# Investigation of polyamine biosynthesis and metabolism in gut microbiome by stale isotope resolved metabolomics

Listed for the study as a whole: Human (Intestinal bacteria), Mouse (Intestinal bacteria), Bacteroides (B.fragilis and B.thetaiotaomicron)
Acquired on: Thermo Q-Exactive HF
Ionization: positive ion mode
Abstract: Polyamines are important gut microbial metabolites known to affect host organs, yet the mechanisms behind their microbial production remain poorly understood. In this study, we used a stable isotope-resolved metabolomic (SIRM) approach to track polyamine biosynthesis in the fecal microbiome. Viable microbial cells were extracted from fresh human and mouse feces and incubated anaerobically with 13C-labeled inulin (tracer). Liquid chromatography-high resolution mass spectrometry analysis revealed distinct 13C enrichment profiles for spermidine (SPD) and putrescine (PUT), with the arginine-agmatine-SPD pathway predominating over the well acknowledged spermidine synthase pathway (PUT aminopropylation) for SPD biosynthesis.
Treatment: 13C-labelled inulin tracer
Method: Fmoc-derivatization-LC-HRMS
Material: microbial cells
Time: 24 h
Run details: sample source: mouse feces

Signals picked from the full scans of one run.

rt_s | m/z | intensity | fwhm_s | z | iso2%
1305 | 279.159 | 3.2e6 | 5 | 1 | -
1305 | 114.091 | 2.9e6 | 5 | - | -
1305 | 171.149 | 2.8e6 | 5 | 1 | -
1305 | 121.101 | 2.6e6 | 5 | - | -
1305 | 116.053 | 2.5e6 | 1 | 1 | -
1305 | 136.021 | 1.9e6 | 5 | - | -
1305 | 115.112 | 1.9e6 | 1 | - | -
1305 | 139.112 | 1.7e6 | 5 | 1 | -
1305 | 129.127 | 1.7e6 | 5 | - | -
1305 | 224.063 | 1.6e6 | 5 | 1 | 8
1305 | 205.086 | 1.5e6 | 5 | - | -
1305 | 83.086 | 1.5e6 | 3 | - | -
1305 | 214.089 | 1.4e6 | 5 | - | -
1305 | 97.102 | 1.3e6 | 3 | 1 | -
1305 | 111.117 | 1.1e6 | 3 | - | -
1305 | 225.042 | 1.0e6 | 5 | - | -
1305 | 127.112 | 9.9e5 | 5 | - | -
1305 | 87.045 | 9.0e5 | 3 | - | -
1305 | 109.101 | 8.8e5 | 1 | - | -
1305 | 113.096 | 8.4e5 | 1 | - | -
1305 | 355.069 | 8.1e5 | 5 | - | -
1305 | 80.050 | 7.8e5 | 3 | - | -
1305 | 119.086 | 7.5e5 | 5 | 1 | -
1305 | 100.084 | 7.3e5 | 2 | - | -
1305 | 137.060 | 7.3e5 | 5 | - | -
1305 | 271.263 | 7.2e5 | 5 | - | -
1305 | 97.065 | 6.4e5 | 3 | - | -
1305 | 102.092 | 5.7e5 | 3 | - | -
1305 | 145.122 | 5.5e5 | 5 | - | -
1305 | 117.091 | 5.4e5 | 5 | - | -
1310 | 99.513 | 3.4e6 | 1 | - | -
1310 | 115.964 | 2.8e6 | 1 | - | -
1310 | 140.951 | 2.2e6 | 7 | - | -
1310 | 143.959 | 2.0e6 | 1 | - | -
1310 | 90.055 | 1.4e6 | 2 | - | -
1310 | 100.510 | 1.2e6 | 1 | - | -
1310 | 114.956 | 1.1e6 | 1 | - | -
1310 | 117.960 | 1.0e6 | 1 | - | -
1310 | 184.985 | 9.6e5 | 1 | - | -
1310 | 145.954 | 7.9e5 | 1 | - | -
1310 | 161.969 | 7.6e5 | 1 | - | -
1310 | 118.086 | 6.8e5 | 1 | - | -
1310 | 139.988 | 6.5e5 | 1 | - | -
1310 | 102.128 | 6.5e5 | 1 | - | -
1310 | 140.962 | 5.9e5 | 1 | - | -
1310 | 154.967 | 5.7e5 | 3 | - | -
1310 | 125.964 | 5.6e5 | 4 | - | -
1310 | 140.996 | 5.4e5 | 1 | - | -
1310 | 93.070 | 1.3e6 | 3 | 1 | -
1310 | 88.076 | 8.8e5 | 2 | - | -
1310 | 103.076 | 5.8e5 | 2 | - | -
1311 | 279.159 | 2.8e6 | 2 | - | -
1311 | 136.021 | 2.0e6 | 9 | - | -
1311 | 85.065 | 1.5e6 | 2 | 1 | -
1311 | 300.060 | 1.3e6 | 3 | - | -
1311 | 92.062 | 1.2e6 | 2 | - | -
1311 | 137.060 | 8.3e5 | 27 | 1 | -
1311 | 91.055 | 8.2e5 | 2 | - | -
1311 | 87.045 | 8.1e5 | 2 | - | -
1311 | 106.078 | 5.3e5 | 2 | 1 | -
1311 | 91.039 | 3.2e6 | 2 | 1 | 3
1311 | 137.132 | 1.8e6 | 5 | - | -
1311 | 143.143 | 1.3e6 | 4 | - | -
1311 | 299.079 | 1.1e6 | 5 | - | -
1311 | 301.058 | 9.0e5 | 3 | - | -
1311 | 102.092 | 5.9e5 | 2 | - | -
1311 | 75.045 | 5.0e5 | 2 | - | -
1313 | 116.972 | 9.8e5 | 2 | - | -
1313 | 279.159 | 3.0e6 | 2 | - | -
1314 | 159.969 | 1.1e6 | 7 | - | -
1314 | 90.055 | 1.1e6 | 2 | - | -
1314 | 91.039 | 3.4e6 | 3 | - | -
1314 | 83.086 | 1.6e6 | 3 | 1 | -
1314 | 111.117 | 1.2e6 | 4 | - | -
1314 | 176.972 | 1.0e6 | 3 | - | -
1314 | 117.091 | 5.7e5 | 22 | - | -
1314 | 75.027 | 5.6e5 | 23 | - | -
1315 | 99.513 | 2.5e6 | 2 | - | -
1315 | 130.008 | 2.0e6 | 2 | - | -
1315 | 106.992 | 1.6e6 | 7 | - | -
1315 | 100.510 | 1.2e6 | 2 | - | -
1317 | 85.065 | 1.7e6 | 11 | 1 | -
1317 | 87.081 | 1.5e6 | 4 | - | -
1317 | 205.086 | 1.5e6 | 2 | 1 | -
1317 | 92.062 | 1.1e6 | 2 | 1 | -
1317 | 91.039 | 3.4e6 | 2 | - | -
1317 | 75.045 | 5.2e5 | 3 | - | -
1317 | 81.045 | 1.0e6 | 2 | - | -
1318 | 183.080 | 5.2e5 | 27 | - | -
1318 | 99.056 | 5.1e5 | 3 | - | -
1318 | 116.053 | 2.7e6 | 19 | - | -
1318 | 139.112 | 1.9e6 | 27 | - | -
1318 | 98.512 | 1.2e6 | 3 | - | -
1318 | 101.071 | 6.9e5 | 4 | - | -
1318 | 148.977 | 6.0e5 | 2 | - | -
1318 | 83.061 | 5.9e5 | 3 | - | -
1318 | 85.077 | 5.8e5 | 3 | - | -
1318 | 87.092 | 5.7e5 | 3 | - | -
1318 | 111.081 | 5.6e5 | 27 | - | -
1318 | 103.087 | 5.0e5 | 7 | - | -
